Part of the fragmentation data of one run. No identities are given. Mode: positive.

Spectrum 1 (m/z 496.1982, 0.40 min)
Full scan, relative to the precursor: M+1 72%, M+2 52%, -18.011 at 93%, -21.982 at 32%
|m/z|Height|
|---|---|
|116.072|40.5|
|126.057|28.1|
|132.070|21.4|
|138.055|40.7|
|154.087|23.1|
|168.064|29.4|
|170.089|22.1|
|172.097|22.5|
|213.125|100.0|
|221.083|22.0|
|229.118|36.5|
|245.094|25.7|
|253.121|32.6|
|256.085|22.5|
|269.112|21.8|
|272.108|26.0|
|312.136|22.7|
|496.200|24.7|

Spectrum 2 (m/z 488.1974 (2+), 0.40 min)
|m/z|Height|
|---|---|
|116.071|32.6|
|128.071|23.6|
|181.052|32.4|
|184.074|100.0|
|213.124|36.6|
|233.063|30.2|
|255.089|23.4|
|264.041|85.2|
|360.060|26.6|
|490.143|24.2|
|490.206|29.9|
|490.240|38.7|
|490.276|40.6|
|491.218|44.8|
|491.246|29.4|
|492.205|28.9|
|492.228|40.8|
|492.258|29.6|

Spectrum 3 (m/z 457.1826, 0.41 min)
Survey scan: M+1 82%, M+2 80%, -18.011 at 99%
|m/z|Height|
|---|---|
|126.058|45.1|
|138.055|100.0|
|139.054|34.8|
|142.086|37.5|
|175.084|40.7|
|177.055|33.8|
|185.132|35.1|
|186.075|82.0|
|195.076|43.5|
|213.125|83.1|
|225.040|38.9|
|225.082|34.3|
|272.118|34.5|
|281.115|36.4|
|295.135|36.7|
|316.139|35.5|
|440.206|63.0|
|442.181|36.4|

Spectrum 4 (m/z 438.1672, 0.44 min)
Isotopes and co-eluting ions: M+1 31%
|m/z|Height|
|---|---|
|116.070|23.6|
|130.087|24.1|
|132.078|28.9|
|137.060|26.7|
|138.055|56.5|
|147.085|28.3|
|193.100|27.1|
|212.096|29.1|
|213.123|55.2|
|227.102|31.4|
|229.121|23.7|
|258.106|28.6|
|279.111|28.3|
|307.103|33.0|
|420.161|55.1|
|420.183|27.1|
|424.191|26.0|
|438.173|100.0|

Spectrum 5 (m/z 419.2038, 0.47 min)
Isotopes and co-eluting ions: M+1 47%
|m/z|Height|
|---|---|
|138.056|4.4|
|175.058|7.5|
|182.117|9.1|
|240.098|6.6|
|251.139|12.9|
|259.078|4.4|
|263.139|28.2|
|277.094|15.6|
|287.074|5.2|
|289.121|4.4|
|291.104|7.9|
|305.089|21.7|
|307.102|100.0|
|319.101|7.6|
|335.094|5.3|
|363.091|8.0|
|379.122|14.7|
|419.205|12.3|

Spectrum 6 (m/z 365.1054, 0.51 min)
|m/z|Height|
|---|---|
|104.991|8.7|
|110.071|7.0|
|131.086|7.7|
|132.050|7.1|
|138.052|6.9|
|145.102|11.0|
|147.117|8.3|
|163.072|7.9|
|181.100|7.1|
|188.072|8.1|
|195.100|8.4|
|203.052|15.5|
|213.127|11.2|
|285.156|7.3|
|287.198|8.3|
|305.159|8.4|
|328.152|7.6|
|365.109|100.0|

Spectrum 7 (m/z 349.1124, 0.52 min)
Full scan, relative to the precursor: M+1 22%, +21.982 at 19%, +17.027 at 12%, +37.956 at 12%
|m/z|Height|
|---|---|
|84.081|21.4|
|91.054|22.5|
|120.084|22.1|
|122.062|22.9|
|130.087|20.9|
|136.062|15.3|
|136.075|19.8|
|145.102|18.4|
|156.077|23.4|
|157.100|16.0|
|162.093|20.8|
|167.079|17.0|
|175.110|19.8|
|186.997|16.2|
|203.053|15.6|
|261.163|18.6|
|295.099|21.3|
|349.112|100.0|

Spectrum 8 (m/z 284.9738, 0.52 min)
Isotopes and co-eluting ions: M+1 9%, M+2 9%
|m/z|Height|
|---|---|
|70.065|98.2|
|91.053|65.0|
|93.070|55.1|
|96.081|50.6|
|105.071|53.7|
|108.045|71.9|
|110.075|79.0|
|114.093|60.4|
|116.068|54.2|
|116.107|62.7|
|123.094|62.1|
|125.071|53.4|
|133.066|58.6|
|148.078|70.0|
|154.085|51.0|
|155.084|58.7|
|181.052|81.8|
|225.076|100.0|

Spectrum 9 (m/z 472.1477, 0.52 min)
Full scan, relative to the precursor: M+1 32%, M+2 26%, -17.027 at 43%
|m/z|Height|
|---|---|
|116.069|26.2|
|129.101|19.2|
|130.086|23.5|
|149.106|23.7|
|157.107|23.8|
|180.103|100.0|
|181.105|27.2|
|192.102|20.5|
|201.127|20.2|
|229.157|26.2|
|251.139|21.7|
|273.125|23.2|
|297.114|27.6|
|301.152|20.3|
|331.145|20.9|
|341.215|19.9|
|347.159|45.5|
|456.212|27.6|

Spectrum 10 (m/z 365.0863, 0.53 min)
|m/z|Height|
|---|---|
|84.080|82.9|
|100.076|64.7|
|110.071|79.8|
|130.087|63.1|
|131.085|58.5|
|136.076|62.1|
|138.054|93.3|
|144.082|58.2|
|156.077|91.1|
|173.097|56.9|
|179.081|95.7|
|190.090|55.9|
|203.053|61.5|
|221.130|56.2|
|236.128|80.7|
|237.163|58.8|
|238.144|58.8|
|348.222|100.0|

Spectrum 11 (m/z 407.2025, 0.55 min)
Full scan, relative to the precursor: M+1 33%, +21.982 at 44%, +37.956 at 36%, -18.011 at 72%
|m/z|Height|
|---|---|
|119.087|10.3|
|143.087|10.4|
|147.116|19.0|
|157.102|15.4|
|166.074|13.9|
|171.114|17.5|
|176.110|10.5|
|199.150|13.3|
|213.124|10.8|
|223.145|9.7|
|243.080|18.3|
|278.168|10.3|
|297.149|12.3|
|353.253|24.6|
|371.262|23.2|
|391.209|9.8|
|393.227|13.8|
|407.206|100.0|

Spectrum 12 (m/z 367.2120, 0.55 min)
|m/z|Height|
|---|---|
|84.080|25.5|
|119.086|27.1|
|131.087|29.0|
|137.059|22.7|
|143.086|24.5|
|145.102|28.2|
|157.102|26.8|
|159.117|24.7|
|169.102|32.2|
|173.134|27.1|
|183.117|40.3|
|209.133|24.3|
|211.150|46.6|
|225.163|24.4|
|236.131|24.7|
|310.147|26.0|
|353.248|40.6|
|367.217|100.0|

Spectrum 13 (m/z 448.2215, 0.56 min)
|m/z|Height|
|---|---|
|109.102|40.1|
|118.087|100.0|
|152.051|35.8|
|195.066|68.9|
|269.092|53.3|
|274.142|39.7|
|282.191|45.5|
|285.078|35.5|
|312.157|41.0|
|319.161|37.2|
|331.194|36.5|
|431.206|62.0|
|432.207|50.2|
|432.252|40.8|
|433.213|88.6|
|433.290|41.6|
|434.235|69.2|
|434.275|38.0|

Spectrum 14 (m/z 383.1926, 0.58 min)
|m/z|Height|
|---|---|
|91.054|57.6|
|105.070|40.4|
|133.104|53.8|
|143.086|42.4|
|145.102|71.0|
|157.104|40.4|
|173.099|60.7|
|175.113|46.7|
|180.104|56.9|
|185.131|47.9|
|193.102|45.3|
|232.100|84.4|
|251.183|40.2|
|269.192|41.5|
|340.181|39.4|
|351.231|39.0|
|367.237|41.2|
|369.244|100.0|

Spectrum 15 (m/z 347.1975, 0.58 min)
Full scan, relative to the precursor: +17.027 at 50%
|m/z|Height|
|---|---|
|84.081|82.6|
|91.054|100.0|
|95.086|49.0|
|105.070|77.3|
|109.102|81.7|
|119.087|57.4|
|121.101|64.5|
|130.085|60.0|
|131.087|51.5|
|133.066|63.1|
|133.102|61.4|
|136.076|48.8|
|144.081|52.0|
|145.102|62.9|
|164.108|53.9|
|187.117|57.7|
|207.065|60.4|
|288.201|58.6|

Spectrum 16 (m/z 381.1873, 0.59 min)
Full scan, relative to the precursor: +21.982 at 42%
|m/z|Height|
|---|---|
|105.072|16.7|
|119.086|26.8|
|131.085|26.7|
|133.102|27.9|
|156.078|20.7|
|157.101|19.1|
|159.117|16.8|
|173.092|23.4|
|187.115|18.2|
|197.136|17.1|
|209.096|15.6|
|213.127|14.9|
|227.144|23.8|
|254.154|14.7|
|263.180|17.0|
|365.198|15.0|
|365.220|15.3|
|381.193|100.0|

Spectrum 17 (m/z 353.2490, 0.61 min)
|m/z|Height|
|---|---|
|84.080|69.1|
|105.071|49.5|
|119.085|53.8|
|143.086|52.1|
|145.102|68.9|
|159.117|71.0|
|169.102|47.8|
|171.120|51.6|
|183.117|44.8|
|197.134|48.8|
|202.086|48.5|
|209.132|54.9|
|211.148|73.5|
|252.191|55.8|
|253.159|50.7|
|297.184|52.7|
|335.229|46.1|
|353.248|100.0|

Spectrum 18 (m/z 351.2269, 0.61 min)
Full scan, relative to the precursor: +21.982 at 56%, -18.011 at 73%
|m/z|Height|
|---|---|
|98.096|43.2|
|129.071|73.3|
|130.087|45.5|
|131.084|41.0|
|143.087|61.5|
|145.102|42.2|
|157.101|48.8|
|171.120|60.7|
|181.101|43.7|
|195.116|44.1|
|197.133|42.0|
|207.066|62.2|
|209.132|64.6|
|211.148|100.0|
|252.188|40.5|
|290.212|44.3|
|297.187|42.2|
|335.228|53.0|

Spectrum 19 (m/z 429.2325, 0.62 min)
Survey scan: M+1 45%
|m/z|Height|
|---|---|
|119.086|44.8|
|130.070|38.6|
|130.085|39.9|
|131.087|51.1|
|176.111|55.2|
|180.102|49.5|
|191.108|44.4|
|239.178|41.2|
|241.093|43.7|
|293.222|38.8|
|300.201|41.7|
|333.176|62.3|
|384.255|43.0|
|389.197|51.0|
|412.246|43.4|
|413.205|41.0|
|415.210|37.9|
|429.227|100.0|

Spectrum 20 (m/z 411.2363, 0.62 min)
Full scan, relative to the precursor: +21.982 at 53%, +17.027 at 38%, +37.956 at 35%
|m/z|Height|
|---|---|
|121.100|11.1|
|130.087|16.2|
|135.116|10.8|
|145.101|14.3|
|159.117|13.1|
|184.072|10.7|
|186.079|10.5|
|188.072|17.0|
|211.151|11.5|
|275.133|12.4|
|374.244|12.6|
|382.177|12.8|
|393.225|11.1|
|393.280|13.0|
|395.237|12.0|
|395.264|10.3|
|396.241|10.4|
|411.237|100.0|

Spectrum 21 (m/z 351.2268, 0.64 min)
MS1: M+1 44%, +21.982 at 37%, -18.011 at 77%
|m/z|Height|
|---|---|
|119.086|100.0|
|123.080|52.7|
|135.081|54.6|
|145.101|84.0|
|147.118|66.5|
|149.096|55.9|
|157.100|53.9|
|159.081|54.0|
|159.118|73.8|
|169.103|56.7|
|207.068|68.1|
|211.094|60.1|
|211.147|97.2|
|222.192|61.8|
|227.144|58.8|
|237.165|55.7|
|253.196|60.9|
|335.224|55.9|

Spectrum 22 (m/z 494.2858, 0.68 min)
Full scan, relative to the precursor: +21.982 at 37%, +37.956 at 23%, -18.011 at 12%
|m/z|Height|
|---|---|
|112.112|8.7|
|155.118|16.5|
|184.074|31.7|
|271.097|7.4|
|350.177|7.6|
|367.207|6.2|
|368.188|7.9|
|408.147|8.2|
|421.214|20.0|
|422.219|6.0|
|452.257|41.8|
|453.260|13.4|
|466.273|100.0|
|467.276|34.9|
|468.278|7.0|
|478.273|40.1|
|479.277|14.4|
|494.286|11.6|

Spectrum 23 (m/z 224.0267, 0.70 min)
|m/z|Height|
|---|---|
|82.014|7.3|
|82.998|100.0|
|83.999|16.4|
|84.995|16.9|
|98.976|50.5|
|99.979|6.5|
|100.976|9.3|
|101.009|36.7|
|102.010|6.1|
|102.968|12.5|
|124.025|36.8|
|125.028|7.8|
|140.989|7.5|
|142.036|27.4|
|142.986|6.1|
|143.020|6.1|
|144.033|6.5|
|145.008|13.3|

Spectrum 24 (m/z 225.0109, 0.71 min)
|m/z|Height|
|---|---|
|82.998|100.0|
|83.999|17.1|
|84.995|18.1|
|100.976|5.0|
|101.009|39.5|
|102.009|6.2|
|102.969|19.8|
|124.025|32.6|
|125.026|10.5|
|126.022|7.5|
|142.035|10.7|
|142.989|6.0|
|143.021|5.5|
|143.036|4.8|
|144.033|5.7|
|145.008|24.7|
|183.148|4.7|

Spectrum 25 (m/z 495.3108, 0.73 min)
|m/z|Height|
|---|---|
|112.113|8.8|
|155.119|12.1|
|184.074|8.4|
|271.098|8.6|
|324.161|6.1|
|350.177|8.5|
|367.204|5.0|
|368.188|8.4|
|421.215|19.1|
|422.218|6.1|
|438.241|5.2|
|452.257|40.7|
|453.260|15.3|
|466.273|100.0|
|467.276|33.0|
|468.280|5.8|
|478.273|39.5|
|479.277|13.3|

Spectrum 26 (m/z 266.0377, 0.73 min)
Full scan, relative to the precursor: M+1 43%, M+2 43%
|m/z|Height|
|---|---|
|91.057|5.3|
|93.071|4.8|
|99.979|4.6|
|100.076|4.7|
|105.069|6.0|
|122.980|10.2|
|124.977|6.6|
|136.062|5.2|
|140.989|20.8|
|141.989|10.3|
|142.987|18.2|
|164.988|10.0|
|182.999|100.0|
|184.001|34.3|
|184.996|73.4|
|185.999|8.6|
|186.992|6.6|
|201.008|8.8|

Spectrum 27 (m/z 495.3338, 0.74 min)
|m/z|Height|
|---|---|
|112.113|7.5|
|155.118|12.1|
|184.074|7.3|
|271.098|6.8|
|324.161|4.8|
|350.177|7.8|
|367.203|5.8|
|368.187|8.0|
|421.215|19.8|
|422.219|6.7|
|438.242|6.2|
|452.257|44.9|
|453.260|13.9|
|466.273|100.0|
|467.277|38.1|
|468.279|6.0|
|478.273|40.8|
|479.277|15.6|

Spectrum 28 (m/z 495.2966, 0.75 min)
|m/z|Height|
|---|---|
|112.113|2.5|
|155.118|4.1|
|184.074|2.4|
|271.099|3.2|
|324.161|2.2|
|350.178|3.1|
|368.190|2.8|
|421.214|6.4|
|422.217|1.8|
|438.241|1.7|
|452.257|13.1|
|453.260|4.0|
|466.272|32.1|
|467.276|10.4|
|468.278|2.1|
|478.273|11.2|
|479.275|4.3|
|495.299|100.0|

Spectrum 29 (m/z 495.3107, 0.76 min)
|m/z|Height|
|---|---|
|100.076|5.3|
|112.112|8.0|
|155.118|13.4|
|184.074|5.2|
|271.097|8.4|
|350.178|8.3|
|367.205|5.6|
|368.189|9.6|
|421.215|21.5|
|422.218|6.2|
|438.242|6.0|
|452.256|45.9|
|453.260|15.3|
|466.273|100.0|
|467.276|36.6|
|468.280|6.3|
|478.273|41.1|
|479.276|14.7|

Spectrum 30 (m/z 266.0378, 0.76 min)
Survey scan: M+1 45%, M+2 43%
|m/z|Height|
|---|---|
|82.997|5.1|
|98.978|5.5|
|122.978|6.5|
|123.979|4.1|
|124.976|6.0|
|136.062|4.9|
|140.990|30.8|
|141.991|11.8|
|142.988|11.7|
|162.093|4.0|
|164.989|11.2|
|183.000|100.0|
|184.001|40.5|
|184.996|47.2|
|185.995|6.4|
|186.993|6.9|
|201.009|7.7|
|203.009|7.4|

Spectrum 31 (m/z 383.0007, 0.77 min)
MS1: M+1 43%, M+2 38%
|m/z|Height|
|---|---|
|198.978|60.1|
|220.135|49.3|
|237.160|46.8|
|240.987|44.9|
|264.987|79.2|
|265.993|36.2|
|266.988|52.7|
|281.967|41.7|
|282.970|84.6|
|283.002|79.7|
|284.996|80.3|
|298.982|61.9|
|300.977|58.4|
|325.016|100.0|
|326.014|34.4|
|327.008|32.5|
|327.233|30.5|
|351.234|38.4|

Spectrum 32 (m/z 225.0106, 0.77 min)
|m/z|Height|
|---|---|
|82.015|4.9|
|82.998|100.0|
|83.999|13.8|
|84.995|21.8|
|91.054|5.0|
|100.976|8.8|
|101.009|33.1|
|102.010|6.2|
|102.968|18.0|
|103.001|10.4|
|124.024|36.2|
|125.025|11.6|
|126.022|8.8|
|142.035|22.0|
|142.987|4.1|
|143.020|5.3|
|143.037|6.5|
|145.009|19.0|

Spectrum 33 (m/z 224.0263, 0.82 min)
|m/z|Height|
|---|---|
|82.013|8.2|
|82.998|100.0|
|83.999|18.1|
|84.995|14.1|
|98.975|66.0|
|99.978|23.5|
|100.976|7.3|
|101.008|32.4|
|102.969|22.7|
|103.005|5.7|
|122.978|4.7|
|124.025|62.6|
|125.024|8.5|
|126.023|11.8|
|140.988|9.8|
|142.035|31.1|
|142.986|5.9|
|145.008|25.8|

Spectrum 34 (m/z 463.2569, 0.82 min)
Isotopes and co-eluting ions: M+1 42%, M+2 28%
|m/z|Height|
|---|---|
|159.116|7.6|
|166.131|5.4|
|171.118|5.4|
|211.089|9.7|
|240.987|100.0|
|241.992|28.0|
|242.986|16.3|
|257.097|4.9|
|283.003|5.7|
|299.105|25.8|
|300.105|4.8|
|339.038|4.5|
|383.002|17.2|
|384.001|6.3|
|407.002|17.7|
|408.007|8.5|
|420.290|7.7|
|463.252|8.4|

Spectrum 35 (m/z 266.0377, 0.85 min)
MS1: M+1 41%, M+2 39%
|m/z|Height|
|---|---|
|122.979|5.0|
|140.988|19.3|
|141.006|4.3|
|141.989|9.9|
|142.985|13.5|
|164.988|10.1|
|165.989|5.6|
|182.999|100.0|
|184.001|47.6|
|184.997|51.7|
|186.000|16.5|
|186.996|11.8|
|203.007|5.3|

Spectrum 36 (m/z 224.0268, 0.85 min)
|m/z|Height|
|---|---|
|82.997|100.0|
|83.998|15.8|
|84.995|16.7|
|98.976|56.3|
|99.980|19.3|
|100.974|11.9|
|101.008|33.4|
|102.968|30.2|
|103.005|7.9|
|122.979|7.5|
|124.024|52.5|
|125.025|10.9|
|126.023|8.6|
|140.988|8.7|
|142.036|23.8|
|143.020|6.9|
|144.033|7.5|
|145.008|20.5|

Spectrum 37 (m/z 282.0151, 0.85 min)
|m/z|Height|
|---|---|
|98.975|77.0|
|99.979|16.7|
|134.096|26.2|
|140.990|34.4|
|156.968|23.5|
|163.080|11.8|
|183.000|31.6|
|184.991|42.1|
|198.977|93.8|
|199.978|25.6|
|200.973|22.1|
|203.002|43.0|
|204.001|10.8|
|221.007|12.2|
|225.010|100.0|
|226.012|47.4|
|227.009|22.3|
|245.010|16.7|

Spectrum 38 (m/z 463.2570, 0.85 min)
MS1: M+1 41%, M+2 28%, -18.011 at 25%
|m/z|Height|
|---|---|
|98.975|5.6|
|133.100|4.1|
|156.077|4.1|
|158.098|4.5|
|159.117|4.4|
|211.089|10.4|
|211.154|4.8|
|240.989|100.0|
|241.990|12.2|
|242.990|17.7|
|280.973|9.4|
|299.106|16.3|
|355.008|5.1|
|363.184|4.2|
|382.999|12.3|
|407.007|14.0|
|408.004|11.9|

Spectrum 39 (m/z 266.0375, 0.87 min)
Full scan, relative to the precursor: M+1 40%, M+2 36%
|m/z|Height|
|---|---|
|122.978|6.4|
|123.979|11.1|
|140.989|23.4|
|141.992|5.6|
|142.987|15.7|
|143.990|7.1|
|144.084|5.4|
|145.029|4.0|
|164.990|17.0|
|165.990|4.5|
|182.999|100.0|
|184.002|52.9|
|184.997|61.6|
|186.000|12.0|

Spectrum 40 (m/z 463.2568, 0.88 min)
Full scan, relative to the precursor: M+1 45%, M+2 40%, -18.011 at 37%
|m/z|Height|
|---|---|
|126.023|9.7|
|133.105|6.3|
|227.145|10.3|
|240.989|100.0|
|241.084|5.5|
|241.993|23.9|
|242.987|12.5|
|256.968|5.9|
|282.999|9.7|
|284.002|8.7|
|298.980|5.4|
|329.124|5.4|
|337.255|8.1|
|382.999|30.2|
|407.004|31.4|
|408.001|17.0|
|429.152|5.3|
|448.164|6.4|

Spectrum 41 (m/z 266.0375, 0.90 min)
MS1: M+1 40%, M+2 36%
|m/z|Height|
|---|---|
|93.071|4.4|
|107.051|6.2|
|122.979|10.7|
|123.979|7.7|
|140.988|21.7|
|141.989|12.6|
|142.986|12.8|
|164.989|10.7|
|166.985|4.4|
|182.054|4.1|
|183.000|100.0|
|184.000|38.4|
|184.997|68.2|
|185.997|16.4|
|186.994|5.0|
|201.013|6.5|
|203.009|5.5|
|204.008|4.3|

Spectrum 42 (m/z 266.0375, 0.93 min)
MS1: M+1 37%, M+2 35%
|m/z|Height|
|---|---|
|98.980|6.9|
|122.978|10.2|
|123.979|5.2|
|130.066|5.0|
|140.988|29.1|
|141.991|13.8|
|142.984|14.4|
|164.990|14.1|
|165.991|4.6|
|182.051|10.9|
|183.000|100.0|
|184.001|38.9|
|184.998|71.6|
|185.996|21.0|
|186.995|10.9|
|201.008|7.3|
|203.006|5.8|
|254.064|6.6|

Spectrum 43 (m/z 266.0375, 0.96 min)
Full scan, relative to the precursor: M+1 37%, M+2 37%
|m/z|Height|
|---|---|
|82.998|4.3|
|91.056|5.0|
|112.114|6.2|
|122.979|14.3|
|123.979|4.6|
|140.988|33.1|
|141.991|11.8|
|142.988|10.4|
|144.985|4.9|
|164.988|14.6|
|183.000|100.0|
|184.001|43.0|
|184.998|49.5|
|186.000|13.5|
|186.995|12.3|
|203.006|8.0|
|226.064|6.9|
|254.061|12.3|

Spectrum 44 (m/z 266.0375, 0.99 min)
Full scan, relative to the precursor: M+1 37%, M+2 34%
|m/z|Height|
|---|---|
|95.083|5.2|
|122.979|11.8|
|134.045|5.0|
|136.061|5.7|
|140.988|32.3|
|142.986|20.3|
|164.991|10.2|
|165.988|6.2|
|166.989|5.1|
|183.001|100.0|
|184.001|39.8|
|184.998|62.2|
|185.997|24.0|
|186.995|15.7|
|203.012|6.2|
|226.063|5.1|
|227.066|5.7|
|254.058|14.8|

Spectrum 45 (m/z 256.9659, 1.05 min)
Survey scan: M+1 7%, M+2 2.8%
|m/z|Height|
|---|---|
|98.975|51.2|
|107.049|28.5|
|107.085|21.3|
|118.923|82.0|
|130.067|19.6|
|136.931|100.0|
|137.024|69.2|
|138.026|19.2|
|143.084|25.8|
|153.067|25.6|
|157.079|24.5|
|169.094|25.2|
|182.072|44.7|
|182.999|81.4|
|184.995|41.7|
|185.007|24.1|
|185.956|19.0|
|200.079|36.2|

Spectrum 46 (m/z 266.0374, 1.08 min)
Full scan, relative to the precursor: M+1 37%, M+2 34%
|m/z|Height|
|---|---|
|98.978|5.9|
|122.978|7.6|
|136.062|11.3|
|140.988|19.2|
|142.987|16.0|
|143.986|5.3|
|164.989|28.3|
|165.990|6.8|
|182.999|100.0|
|184.000|40.4|
|184.998|68.5|
|186.000|14.8|
|186.996|9.1|
|187.995|5.6|
|189.074|5.3|
|199.094|5.4|
|201.011|8.0|
|203.009|8.0|

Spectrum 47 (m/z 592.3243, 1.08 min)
|m/z|Height|
|---|---|
|180.103|24.3|
|303.172|24.9|
|304.178|8.1|
|343.167|100.0|
|344.172|41.8|
|345.177|9.4|
|466.237|13.3|
|467.242|11.8|
|468.250|11.8|
|592.325|26.7|

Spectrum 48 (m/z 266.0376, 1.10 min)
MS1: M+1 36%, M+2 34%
|m/z|Height|
|---|---|
|80.966|5.1|
|91.053|4.6|
|98.980|5.0|
|123.981|7.7|
|124.974|8.8|
|140.989|13.7|
|141.988|7.7|
|142.985|7.4|
|164.988|10.7|
|166.992|6.4|
|183.000|100.0|
|184.001|28.8|
|184.997|46.1|
|185.999|14.3|
|186.992|8.3|
|201.011|8.8|
|203.007|7.9|
|254.059|5.4|

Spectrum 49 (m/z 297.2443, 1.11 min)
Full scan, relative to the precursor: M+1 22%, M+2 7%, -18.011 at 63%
|m/z|Height|
|---|---|
|98.975|12.3|
|140.991|10.1|
|181.020|5.9|
|182.023|5.7|
|182.999|29.4|
|184.001|5.6|
|185.000|5.3|
|199.981|4.3|
|200.967|8.7|
|214.962|5.5|
|218.977|12.1|
|225.010|100.0|
|226.012|40.8|
|227.009|38.4|
|240.990|5.5|
|243.023|4.8|

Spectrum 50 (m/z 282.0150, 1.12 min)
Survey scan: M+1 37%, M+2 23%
|m/z|Height|
|---|---|
|93.073|13.1|
|97.048|8.1|
|98.975|100.0|
|134.099|14.3|
|138.957|8.9|
|141.990|9.0|
|157.968|11.0|
|184.986|15.5|
|185.102|9.3|
|189.064|8.0|
|198.979|61.8|
|200.973|17.9|
|202.998|42.5|
|204.000|13.5|
|221.195|8.6|
|225.013|37.0|
|226.017|19.5|
|245.124|11.2|

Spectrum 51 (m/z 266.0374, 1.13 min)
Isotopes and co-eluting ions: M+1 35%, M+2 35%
|m/z|Height|
|---|---|
|100.974|7.3|
|122.976|12.7|
|123.978|6.2|
|140.990|22.6|
|141.988|7.2|
|142.987|20.1|
|144.987|6.2|
|145.106|5.8|
|164.990|11.5|
|165.992|10.4|
|183.000|100.0|
|184.001|42.8|
|184.997|59.8|
|185.996|5.9|
|186.995|16.6|
|201.010|8.1|
|203.010|11.8|
|209.109|5.5|

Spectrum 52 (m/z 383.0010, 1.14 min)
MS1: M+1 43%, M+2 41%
|m/z|Height|
|---|---|
|98.976|35.5|
|198.977|37.9|
|225.012|41.0|
|253.194|33.0|
|264.989|42.0|
|266.001|45.5|
|280.968|61.4|
|281.969|79.9|
|282.966|100.0|
|283.969|35.6|
|284.005|35.7|
|284.995|56.5|
|285.997|58.0|
|298.980|39.7|
|299.982|68.8|
|300.975|49.7|
|325.014|50.8|
|326.011|37.2|

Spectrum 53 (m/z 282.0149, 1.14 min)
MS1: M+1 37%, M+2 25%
|m/z|Height|
|---|---|
|98.976|100.0|
|134.096|17.3|
|145.045|7.3|
|156.966|12.3|
|167.095|11.2|
|182.999|16.9|
|184.988|10.9|
|198.977|44.2|
|199.981|25.0|
|200.975|30.7|
|202.971|9.0|
|203.000|33.2|
|211.130|10.8|
|225.014|45.0|
|226.012|10.1|
|227.006|7.1|
|237.138|8.5|
|269.043|7.4|

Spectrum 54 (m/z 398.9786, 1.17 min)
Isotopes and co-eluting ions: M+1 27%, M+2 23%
|m/z|Height|
|---|---|
|98.975|26.1|
|198.978|20.9|
|211.148|20.1|
|225.010|47.3|
|256.962|17.9|
|264.991|84.2|
|265.991|47.6|
|266.989|51.5|
|280.967|29.0|
|283.004|59.4|
|285.005|44.5|
|300.973|33.8|
|318.950|27.6|
|325.012|26.6|
|326.016|16.8|
|327.008|100.0|
|328.011|23.2|
|342.987|26.3|

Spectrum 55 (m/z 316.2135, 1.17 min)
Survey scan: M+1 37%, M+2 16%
|m/z|Height|
|---|---|
|84.081|15.4|
|98.977|30.4|
|99.979|15.1|
|102.092|100.0|
|115.040|11.7|
|123.116|53.0|
|161.095|9.9|
|212.993|11.4|
|213.048|41.4|
|218.921|11.4|
|221.130|14.1|
|227.013|24.2|
|241.992|20.9|
|242.986|65.7|
|244.981|18.3|
|256.964|18.4|
|271.050|12.5|
|299.060|26.9|

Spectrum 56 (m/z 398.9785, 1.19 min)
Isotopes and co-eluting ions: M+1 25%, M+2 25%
|m/z|Height|
|---|---|
|184.996|22.5|
|212.989|21.1|
|225.010|29.7|
|240.989|27.5|
|260.958|18.9|
|264.989|100.0|
|265.993|19.0|
|266.988|41.6|
|267.993|19.9|
|275.140|20.9|
|280.967|28.0|
|283.008|66.2|
|300.975|32.6|
|326.010|32.6|
|327.006|84.1|
|328.000|39.7|
|329.007|42.1|
|342.985|34.1|

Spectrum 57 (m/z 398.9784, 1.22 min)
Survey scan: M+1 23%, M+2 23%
|m/z|Height|
|---|---|
|119.085|23.5|
|159.123|32.9|
|198.978|41.3|
|225.009|72.4|
|226.013|44.8|
|256.964|21.9|
|264.990|76.5|
|265.991|23.5|
|266.988|41.2|
|283.003|94.2|
|284.002|38.2|
|300.971|54.2|
|326.008|43.9|
|327.007|100.0|
|328.007|44.7|
|329.002|69.4|
|330.011|22.1|
|341.986|21.3|

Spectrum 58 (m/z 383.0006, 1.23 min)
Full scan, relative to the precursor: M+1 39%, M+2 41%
|m/z|Height|
|---|---|
|105.071|33.8|
|117.069|31.8|
|123.079|43.2|
|135.116|32.9|
|206.152|32.9|
|217.159|33.9|
|231.140|36.7|
|240.993|100.0|
|242.985|33.2|
|251.186|32.4|
|281.971|76.2|
|282.116|32.9|
|282.967|86.9|
|283.000|63.3|
|284.995|49.0|
|300.974|54.9|
|322.982|31.3|
|327.013|37.8|

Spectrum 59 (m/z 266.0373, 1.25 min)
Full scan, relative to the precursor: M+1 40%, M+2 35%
|m/z|Height|
|---|---|
|81.069|9.6|
|82.997|9.3|
|91.054|7.1|
|98.979|19.1|
|117.068|6.5|
|123.119|8.6|
|140.988|27.5|
|141.989|6.2|
|142.985|9.0|
|164.987|11.1|
|183.000|100.0|
|184.001|33.6|
|184.998|89.6|
|185.996|20.5|
|186.995|14.5|
|201.010|10.6|
|202.010|10.8|
|203.003|6.2|

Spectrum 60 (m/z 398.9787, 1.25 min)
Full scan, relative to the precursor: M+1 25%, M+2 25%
|m/z|Height|
|---|---|
|162.092|17.5|
|180.138|18.9|
|198.976|16.1|
|213.167|23.2|
|225.009|46.7|
|248.132|16.7|
|264.991|60.6|
|265.990|39.1|
|266.987|34.1|
|267.990|15.6|
|283.001|49.3|
|284.998|43.8|
|300.969|51.6|
|316.954|17.1|
|327.009|100.0|
|328.009|45.3|
|329.001|32.2|
|385.258|18.3|

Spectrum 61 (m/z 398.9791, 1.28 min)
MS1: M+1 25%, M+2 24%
|m/z|Height|
|---|---|
|145.101|27.5|
|151.110|44.1|
|185.128|46.5|
|225.009|55.7|
|227.009|39.2|
|264.992|55.3|
|265.990|51.4|
|266.985|33.2|
|283.000|31.1|
|284.999|52.7|
|298.945|35.6|
|300.970|26.9|
|319.193|27.6|
|325.009|30.1|
|326.016|27.1|
|327.010|100.0|
|329.013|36.1|
|340.993|26.7|

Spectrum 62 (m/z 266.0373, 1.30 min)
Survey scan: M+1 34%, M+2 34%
|m/z|Height|
|---|---|
|98.977|6.6|
|122.979|7.5|
|123.982|4.6|
|140.988|7.5|
|142.988|16.4|
|144.983|4.7|
|164.988|14.9|
|165.098|5.5|
|166.981|5.2|
|171.148|6.1|
|182.999|100.0|
|184.000|36.9|
|184.996|46.7|
|185.997|12.9|
|186.997|9.3|
|201.012|6.3|
|202.014|6.8|
|203.008|8.1|

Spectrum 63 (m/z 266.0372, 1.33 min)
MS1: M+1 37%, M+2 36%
|m/z|Height|
|---|---|
|100.976|5.7|
|105.070|7.6|
|121.101|7.7|
|122.978|7.4|
|132.089|5.1|
|140.989|42.8|
|141.989|16.8|
|142.982|6.8|
|162.093|7.1|
|164.992|8.9|
|165.990|6.6|
|183.000|89.5|
|184.000|45.2|
|184.996|100.0|
|185.996|15.8|
|186.997|13.8|
|187.991|5.4|
|225.160|7.6|

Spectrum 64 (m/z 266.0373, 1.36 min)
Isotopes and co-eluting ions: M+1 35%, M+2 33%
|m/z|Height|
|---|---|
|84.996|6.5|
|91.054|7.0|
|98.977|12.9|
|102.970|8.4|
|122.982|9.7|
|124.976|7.0|
|133.103|8.3|
|136.065|8.9|
|137.062|7.2|
|140.990|20.6|
|142.986|6.8|
|154.075|5.5|
|164.989|6.0|
|182.999|100.0|
|184.002|48.1|
|184.995|92.7|
|185.999|24.1|
|186.991|6.6|

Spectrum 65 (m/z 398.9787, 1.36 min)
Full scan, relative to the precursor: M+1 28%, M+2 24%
|m/z|Height|
|---|---|
|156.952|14.5|
|187.150|13.7|
|225.011|28.4|
|256.962|33.2|
|264.106|14.8|
|265.997|15.8|
|266.996|39.5|
|283.002|33.2|
|284.002|13.9|
|284.995|31.4|
|298.947|18.8|
|300.973|27.2|
|325.013|14.8|
|326.014|14.8|
|327.008|100.0|
|328.010|31.6|
|329.017|14.0|
|385.241|14.4|

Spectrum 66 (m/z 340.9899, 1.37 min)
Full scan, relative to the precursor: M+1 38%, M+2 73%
|m/z|Height|
|---|---|
|98.976|54.8|
|111.079|25.7|
|138.094|14.2|
|156.966|16.6|
|198.976|38.6|
|200.976|16.8|
|214.956|16.1|
|218.948|11.3|
|240.988|100.0|
|241.987|31.4|
|242.984|20.3|
|257.966|20.0|
|258.964|70.2|
|260.957|68.2|
|262.963|13.7|
|264.989|19.3|
|266.984|13.0|
|299.979|15.0|

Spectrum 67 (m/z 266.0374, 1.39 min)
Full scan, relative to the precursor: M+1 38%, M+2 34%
|m/z|Height|
|---|---|
|108.049|4.8|
|122.977|8.2|
|124.976|6.0|
|135.118|9.5|
|140.989|32.6|
|141.988|5.9|
|142.985|10.3|
|146.922|7.8|
|153.106|8.1|
|159.122|7.2|
|166.053|4.8|
|179.120|5.7|
|183.000|100.0|
|184.001|43.6|
|184.997|60.3|
|185.997|19.3|
|186.996|34.4|
|201.015|15.5|

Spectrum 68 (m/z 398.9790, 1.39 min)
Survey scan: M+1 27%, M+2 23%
|m/z|Height|
|---|---|
|104.057|12.5|
|135.078|11.5|
|153.099|16.0|
|198.976|17.8|
|200.976|19.9|
|256.969|66.8|
|264.988|31.5|
|265.996|21.4|
|266.991|23.1|
|283.000|24.5|
|284.008|14.2|
|300.968|32.1|
|325.010|19.4|
|327.007|100.0|
|328.008|31.9|
|329.006|20.8|
|339.027|13.3|
|342.979|15.2|

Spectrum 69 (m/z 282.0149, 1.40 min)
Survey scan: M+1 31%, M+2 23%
|m/z|Height|
|---|---|
|98.976|100.0|
|134.100|15.5|
|138.956|19.1|
|140.996|9.9|
|156.966|16.2|
|157.100|12.0|
|180.966|9.5|
|182.974|9.6|
|183.008|13.8|
|184.989|22.2|
|198.976|54.9|
|199.987|14.9|
|200.974|32.0|
|202.999|52.9|
|204.936|10.6|
|221.009|10.3|
|225.014|19.9|
|227.008|12.2|

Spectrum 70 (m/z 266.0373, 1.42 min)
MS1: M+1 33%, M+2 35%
|m/z|Height|
|---|---|
|98.978|7.9|
|122.977|10.7|
|123.976|8.3|
|126.080|9.5|
|140.989|24.3|
|141.988|14.3|
|142.986|43.4|
|151.089|10.5|
|166.986|9.3|
|179.120|13.1|
|181.100|8.3|
|183.000|97.6|
|184.000|49.3|
|184.997|100.0|
|185.996|13.2|
|186.992|11.1|
|202.019|7.4|
|251.115|11.4|

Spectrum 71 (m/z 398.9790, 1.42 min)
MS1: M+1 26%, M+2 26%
|m/z|Height|
|---|---|
|133.104|28.6|
|187.119|26.9|
|199.156|30.6|
|222.984|32.0|
|225.009|91.7|
|240.987|40.2|
|256.965|29.6|
|264.990|58.1|
|266.986|44.3|
|267.991|29.5|
|283.006|40.5|
|285.001|61.1|
|300.970|30.2|
|302.964|27.1|
|327.007|100.0|
|328.014|58.1|
|329.008|55.0|
|340.991|64.0|

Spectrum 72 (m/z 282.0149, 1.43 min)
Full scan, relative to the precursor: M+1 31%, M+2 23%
|m/z|Height|
|---|---|
|98.976|65.7|
|134.095|30.1|
|150.054|8.8|
|156.968|9.6|
|157.969|7.9|
|158.963|8.5|
|182.999|11.9|
|184.987|17.3|
|198.977|100.0|
|199.977|18.3|
|200.209|10.6|
|200.972|18.8|
|201.131|12.3|
|202.998|52.8|
|225.015|12.7|
|227.012|9.5|
|245.013|11.6|
|253.088|8.1|

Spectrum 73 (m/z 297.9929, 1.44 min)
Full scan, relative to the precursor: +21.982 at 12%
|m/z|Height|
|---|---|
|98.976|20.9|
|140.990|6.0|
|154.934|10.3|
|182.022|6.1|
|182.998|26.9|
|184.001|7.9|
|184.997|19.2|
|198.979|6.1|
|200.965|18.3|
|214.958|6.9|
|218.977|30.5|
|225.010|100.0|
|226.011|37.9|
|227.009|45.5|
|228.014|16.2|
|240.985|7.5|
|243.021|5.5|
|284.037|5.4|

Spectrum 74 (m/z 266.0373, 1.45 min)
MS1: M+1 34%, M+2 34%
|m/z|Height|
|---|---|
|112.113|6.2|
|123.979|5.1|
|124.975|8.6|
|137.060|4.9|
|140.987|22.0|
|141.005|12.6|
|141.989|14.2|
|142.986|11.2|
|143.986|6.8|
|179.116|7.0|
|182.999|100.0|
|184.001|43.0|
|184.995|70.4|
|186.003|10.6|
|186.995|17.9|
|203.008|9.0|
|220.139|5.0|
|222.070|5.2|
